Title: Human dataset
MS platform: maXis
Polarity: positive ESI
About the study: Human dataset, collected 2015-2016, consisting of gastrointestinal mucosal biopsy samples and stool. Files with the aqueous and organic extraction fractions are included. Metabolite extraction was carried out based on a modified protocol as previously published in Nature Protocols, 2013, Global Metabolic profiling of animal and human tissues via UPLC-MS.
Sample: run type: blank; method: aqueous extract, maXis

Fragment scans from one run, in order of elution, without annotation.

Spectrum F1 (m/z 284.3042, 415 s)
102.0958:25 121.1047:47 135.0825:24 145.1086:48 147.1251:39 159.1234:43 173.1364:32 177.1329:24 183.1275:33 193.1634:23 231.1751:24 233.9121:31 282.2296:50 284.3038:100

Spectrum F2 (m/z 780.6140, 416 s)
105.0721:7 107.0885:7 146.9845:9 155.0152:7 184.0804:100 203.1871:8 361.2853:31 362.2914:10 389.3207:18 390.3208:8 392.3030:10 420.3411:12 639.5859:10 641.6088:16

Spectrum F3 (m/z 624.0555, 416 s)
331.9630:2 351.9716:2 393.9845:5 456.0025:4 476.0089:4 478.0070:6 540.0242:15 558.0355:5 622.0505:100 624.0547:3

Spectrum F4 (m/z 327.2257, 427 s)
111.0580:13 152.1402:15 164.1414:13 165.1131:15 193.1008:13 211.0734:16 212.8773:13 215.8810:16 216.2392:13 222.8618:17 251.9070:12 257.2632:14 325.2110:20 327.2268:100

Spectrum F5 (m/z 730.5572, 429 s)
95.0810:10 109.0957:9 135.1142:10 184.0694:33 265.2490:11 294.3102:11 307.2919:16 308.2905:14 337.2687:17 339.2820:100 340.2855:43 392.2857:21 589.5440:23 591.5568:13

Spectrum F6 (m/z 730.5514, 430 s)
155.0106:8 184.0681:42 266.2555:8 294.3047:15 307.2899:22 308.2895:15 337.2608:22 339.2787:100 340.2812:25 392.2786:25 392.3307:8 589.5332:16 590.5473:9 591.5487:13

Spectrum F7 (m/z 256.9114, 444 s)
115.9630:100 116.9679:28 117.9573:27 133.9749:20 192.8710:47 202.8649:22 203.8892:21 210.8810:45 212.8808:32 215.8854:48 228.8896:38 229.8926:22 230.8727:25 233.8957:36

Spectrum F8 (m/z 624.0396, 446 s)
331.9559:3 393.9760:3 413.9825:3 415.9780:2 455.9915:3 476.0014:4 477.9936:5 540.0121:14 558.0237:6 622.0362:100 624.0417:3

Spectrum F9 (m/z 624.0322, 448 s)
331.9529:3 351.9588:2 393.9676:3 413.9753:3 415.9719:2 455.9854:4 475.9933:3 477.9879:7 540.0038:15 541.0075:2 558.0164:7 622.0292:100 624.0321:3

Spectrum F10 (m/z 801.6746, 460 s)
126.0101:8 174.0889:7 182.0431:7 184.0733:100 186.0836:8 211.1535:7 213.1628:8 264.2615:11 274.0196:7 295.1445:9 340.0075:8 491.4937:8 519.2857:8 719.3576:8

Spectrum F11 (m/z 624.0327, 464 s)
393.9698:4 413.9775:2 415.9753:3 455.9885:4 475.9908:4 477.9892:7 540.0059:14 558.0161:4 622.0296:100 624.0333:3

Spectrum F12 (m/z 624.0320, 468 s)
331.9506:3 393.9708:4 413.9770:2 415.9718:3 455.9873:4 475.9916:3 477.9886:8 540.0053:17 541.0057:2 558.0152:5 622.0284:100 624.0342:3

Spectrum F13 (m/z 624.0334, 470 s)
331.9533:2 393.9689:4 413.9758:3 415.9724:3 455.9854:5 475.9928:3 477.9880:6 540.0057:17 541.0044:2 558.0161:5 622.0296:100 624.0333:3

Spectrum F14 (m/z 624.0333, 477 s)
393.9704:3 413.9745:3 415.9716:3 455.9846:3 475.9939:4 477.9881:6 540.0055:13 558.0160:5 622.0291:100 624.0338:2

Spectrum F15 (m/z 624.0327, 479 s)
331.9528:2 393.9695:4 413.9782:3 415.9722:3 455.9880:3 475.9932:4 477.9875:7 540.0070:14 558.0170:5 622.0294:100 624.0343:3

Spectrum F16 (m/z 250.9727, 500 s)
104.1098:17 113.9644:29 115.9594:100 116.9601:20 131.9762:11 133.9690:31 135.9727:11 152.9480:18 167.9156:19 171.9083:12 179.9144:14 190.9389:11 191.8864:13 224.8784:11

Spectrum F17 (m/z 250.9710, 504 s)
96.9402:10 99.9857:12 113.9618:17 115.9596:100 117.9564:20 131.9709:8 133.0999:8 133.9707:44 139.0072:9 143.9961:8 168.9913:8 174.0991:11 185.9361:15 193.9542:9

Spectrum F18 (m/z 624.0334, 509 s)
331.9522:3 393.9702:4 413.9755:3 415.9710:3 455.9877:3 475.9919:4 477.9884:8 540.0048:16 541.0085:2 558.0167:6 622.0289:100 624.0314:3

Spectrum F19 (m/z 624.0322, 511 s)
331.9534:3 351.9592:2 393.9703:3 413.9777:2 455.9874:3 475.9910:3 477.9883:5 540.0053:15 541.0054:2 558.0161:5 622.0298:100 624.0353:3

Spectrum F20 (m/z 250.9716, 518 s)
60.0230:6 113.9629:12 115.9587:100 117.9606:6 133.9015:7 133.9688:29 152.9421:9 168.0779:7 185.9281:7 203.0640:7 203.9427:12 211.9918:7 226.8950:7 247.0802:6

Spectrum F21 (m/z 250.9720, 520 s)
107.0870:7 113.9673:11 115.9593:100 117.9594:9 131.9787:9 133.9711:43 148.0651:7 167.9160:13 170.9335:7 178.9973:7 185.9253:16 185.9524:8 198.9495:7 224.9391:7

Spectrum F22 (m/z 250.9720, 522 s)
47.9832:6 97.0675:6 113.9637:11 115.9594:100 117.9595:13 133.9698:31 148.0892:7 163.0852:7 168.0083:6 168.0351:6 185.9280:8 186.9376:6 189.9117:8 203.9409:9

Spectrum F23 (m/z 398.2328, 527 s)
113.9651:15 115.9596:100 133.9689:25 192.8649:10 220.8622:38 229.9189:13 238.8714:16 246.9216:11 247.9336:19 256.8834:27 313.9546:10 331.9582:16 393.9679:18 395.9731:15

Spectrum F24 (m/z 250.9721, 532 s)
113.9627:16 115.9600:100 131.9719:9 133.9725:23 134.9873:10 139.0393:9 149.9068:9 184.9375:10 186.0439:18 190.9075:11 200.0052:10 224.9215:12 230.0408:11 230.9310:9

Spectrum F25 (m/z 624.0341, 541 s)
393.9690:3 413.9769:3 455.9881:3 475.9927:3 477.9883:6 540.0054:12 558.0160:5 622.0297:100 624.0341:3

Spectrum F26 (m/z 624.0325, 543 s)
393.9691:4 413.9764:3 415.9720:2 455.9849:3 475.9932:3 477.9889:6 540.0057:12 558.0147:4 622.0289:100 624.0338:3

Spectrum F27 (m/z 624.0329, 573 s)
351.9602:2 393.9709:4 413.9750:2 415.9703:3 455.9883:3 475.9929:3 477.9885:6 540.0054:16 558.0155:6 622.0291:100 624.0344:3

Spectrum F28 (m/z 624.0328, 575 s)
393.9707:3 413.9757:2 415.9728:2 455.9860:3 475.9931:3 477.9888:5 540.0058:11 558.0168:4 622.0289:100 624.0302:3

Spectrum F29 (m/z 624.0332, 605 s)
331.9525:2 393.9694:4 413.9754:3 415.9707:2 455.9876:3 475.9924:4 477.9892:7 540.0045:12 558.0172:5 622.0288:100 624.0323:3

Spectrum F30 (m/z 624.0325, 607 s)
393.9692:4 413.9740:3 415.9731:2 455.9857:3 475.9939:3 477.9902:6 540.0054:14 558.0159:5 622.0289:100 624.0347:3

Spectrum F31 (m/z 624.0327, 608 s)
393.9711:4 413.9759:2 455.9858:3 475.9913:3 477.9888:6 540.0057:13 558.0153:5 622.0291:100 624.0329:3

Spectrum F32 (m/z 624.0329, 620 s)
331.9536:2 393.9686:3 413.9765:2 415.9707:2 455.9900:3 475.9931:4 477.9884:6 540.0040:14 541.0085:2 558.0143:6 622.0289:100 624.0322:3

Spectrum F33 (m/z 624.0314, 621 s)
331.9527:3 393.9702:4 415.9723:3 455.9872:3 475.9930:4 477.9877:4 540.0054:13 558.0162:4 622.0286:100 624.0355:4

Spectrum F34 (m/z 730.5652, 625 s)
93.0727:16 149.1301:16 161.1457:15 184.0730:52 265.2465:18 307.2944:16 308.3025:17 337.2705:22 339.2866:100 340.2888:19 341.2894:17 518.6032:15 591.5677:24 727.4554:23

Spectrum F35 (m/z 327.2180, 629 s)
91.0486:14 136.0841:10 174.9863:11 181.0193:8 192.8625:14 198.8925:8 203.8880:8 210.8807:11 220.8707:18 261.8821:14 263.8845:10 316.9474:8 325.2037:12 327.2169:100

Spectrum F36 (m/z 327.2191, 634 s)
149.0234:5 153.1234:6 192.8646:8 212.0488:5 212.8775:5 215.8818:7 220.8633:5 228.8906:6 245.8648:5 261.8813:5 279.8987:6 285.2649:5 325.2005:11 327.2185:100

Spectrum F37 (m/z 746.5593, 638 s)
124.9929:4 184.0680:100 185.0724:6 210.1316:3 247.2375:3 265.2409:5 267.2553:5 341.2913:5 603.5161:8 604.5200:5 605.5320:31 606.5293:18 607.5475:4 744.5573:3

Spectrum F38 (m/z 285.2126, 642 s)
105.0661:9 135.0764:9 157.0951:12 159.0741:12 171.1102:9 199.1036:10 201.1228:18 210.8779:17 213.1560:13 215.8824:9 217.1452:9 228.8834:9 269.2188:13 285.2124:100

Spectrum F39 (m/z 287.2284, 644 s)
107.0831:10 117.0658:10 121.0988:14 137.1275:9 157.0969:12 159.0732:11 159.1121:17 161.0897:21 169.0980:9 171.1160:9 185.1235:9 217.1569:12 285.2130:100 287.2271:47

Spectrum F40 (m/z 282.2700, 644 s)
105.0664:91 109.0998:93 135.1136:85 143.0815:74 145.0980:90 149.0921:79 150.0260:85 159.0797:89 183.1082:74 192.8722:87 196.1141:82 200.1140:85 228.8880:100 233.8874:76

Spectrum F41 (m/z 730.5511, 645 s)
184.0691:37 263.2324:8 294.3099:12 307.2899:19 308.2820:8 337.2625:27 338.2687:14 339.2796:100 339.3389:11 340.2827:31 392.2826:15 589.5311:17 590.5360:8 591.5514:14

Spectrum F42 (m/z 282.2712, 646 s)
105.0623:100 135.1121:73 145.0963:83 147.0749:59 149.0173:70 151.1120:59 159.0745:80 173.0936:59 192.8678:66 197.1254:65 210.8785:55 211.1389:55 215.8849:71 240.1411:63

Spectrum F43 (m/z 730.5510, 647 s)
109.0963:8 121.0981:8 184.0670:38 247.2320:8 307.2906:19 308.2855:10 337.2654:14 339.2791:100 340.2845:28 341.2886:12 392.2802:24 393.2845:9 589.5377:14 591.5585:30

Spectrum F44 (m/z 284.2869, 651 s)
105.0702:36 107.0824:52 121.0990:40 134.0933:50 135.0763:37 135.1133:29 143.0798:31 147.1115:42 149.1310:28 159.1124:53 163.1065:32 171.1116:30 282.2161:31 284.2889:100

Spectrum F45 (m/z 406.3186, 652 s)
95.0800:10 105.0689:10 151.1151:11 184.0691:100 185.0006:11 185.0741:17 197.1350:11 199.0374:15 203.1782:14 264.2634:77 265.2700:11 321.1506:13 360.3157:41 406.3199:29

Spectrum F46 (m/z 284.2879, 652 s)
102.0890:19 131.0837:18 134.0946:26 143.0841:17 145.0960:22 159.1109:18 171.1127:25 173.1292:17 192.8657:16 199.1418:17 228.8872:20 269.2206:17 282.2090:17 284.2878:100

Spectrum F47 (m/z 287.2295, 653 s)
121.0981:18 135.0782:20 147.1119:22 151.1072:14 159.1114:16 161.1293:23 175.1441:18 177.1221:16 185.1291:15 199.1414:20 215.1769:16 259.1991:14 269.2188:24 287.2314:100

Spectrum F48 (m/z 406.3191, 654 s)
104.1033:8 112.9961:8 124.9981:12 151.1053:8 166.0636:9 181.1039:8 184.0687:100 185.0688:21 186.0728:8 224.1583:8 264.2615:69 265.2637:33 298.8093:8 406.3192:8

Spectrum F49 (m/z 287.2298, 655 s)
107.0828:16 131.0830:18 135.1123:20 145.0974:33 157.0959:16 159.1140:18 161.0924:17 187.1469:16 201.1569:16 203.1356:17 213.1616:21 269.2195:21 270.2217:16 287.2299:100

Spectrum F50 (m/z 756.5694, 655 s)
184.0685:100 307.2887:6 311.2427:6 335.3152:6 337.2644:33 338.2685:18 339.2786:14 362.2641:7 363.2770:7 365.2944:8 420.3170:7 613.5298:9 615.5530:5 617.5741:8

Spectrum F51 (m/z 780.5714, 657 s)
121.0942:14 131.0796:14 184.0694:100 315.2577:13 337.2670:19 361.2632:29 361.3076:12 362.2677:19 363.2827:17 389.2977:26 420.3097:21 421.3107:13 639.5574:15 641.5664:25

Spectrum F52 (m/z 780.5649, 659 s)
105.0676:13 159.1112:14 184.0685:100 185.0684:19 337.2663:11 339.2822:11 361.2642:35 363.2801:20 389.2931:32 390.3034:15 392.2812:14 448.3484:15 639.5507:14 641.5637:17

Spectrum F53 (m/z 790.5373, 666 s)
184.0687:100 185.0718:9 265.2435:3 267.2595:2 339.2790:2 341.2928:2 352.2744:3 603.5174:6 604.5219:3 605.5336:36 606.5356:12 607.5404:4 788.5942:3

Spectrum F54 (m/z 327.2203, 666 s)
100.0725:10 145.1158:14 149.1280:10 150.1244:10 154.0413:11 210.8766:16 212.8643:11 252.8784:10 256.2560:23 286.1301:11 287.9385:10 325.2024:14 325.3134:10 327.2204:100

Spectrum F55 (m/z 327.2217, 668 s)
95.0802:19 104.0751:12 109.1026:12 115.9567:13 150.0275:11 160.9843:13 203.8875:12 249.2605:12 263.8905:19 284.2886:20 285.2796:18 325.2089:15 325.3109:18 327.2189:100

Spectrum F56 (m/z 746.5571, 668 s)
104.1055:3 149.1326:2 150.8784:3 184.0696:100 184.1005:4 185.0763:8 265.2468:3 339.2780:4 341.2936:3 603.5212:7 605.5343:24 606.5422:13 607.5436:3 608.5591:3

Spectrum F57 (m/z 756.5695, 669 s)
155.0083:7 184.0688:100 185.0696:6 335.3256:8 337.2648:23 338.2677:8 339.2773:16 340.2883:6 392.2786:7 420.3112:9 613.5360:8 614.5403:6 617.5828:10 618.5889:5

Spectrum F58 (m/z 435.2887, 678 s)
149.0141:18 153.0147:18 157.9973:14 169.0465:23 170.9873:14 183.0209:15 184.0670:100 185.0043:19 198.9198:23 198.9955:14 207.0426:13 236.9705:15 264.2592:33 331.1665:17

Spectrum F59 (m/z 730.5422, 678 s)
125.1300:22 184.0686:40 265.2362:16 294.3020:14 307.2879:32 337.2610:34 339.2766:100 340.2813:52 367.3057:13 392.2759:19 420.3388:14 466.3026:12 590.5208:14 590.5327:13

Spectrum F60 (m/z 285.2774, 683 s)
115.9632:50 192.8716:100 202.8675:40 210.8833:81 212.8777:43 213.8918:29 215.8890:36 217.8843:25 222.8617:29 230.8696:49 233.9017:24 235.8949:33 238.8764:33 252.9045:25
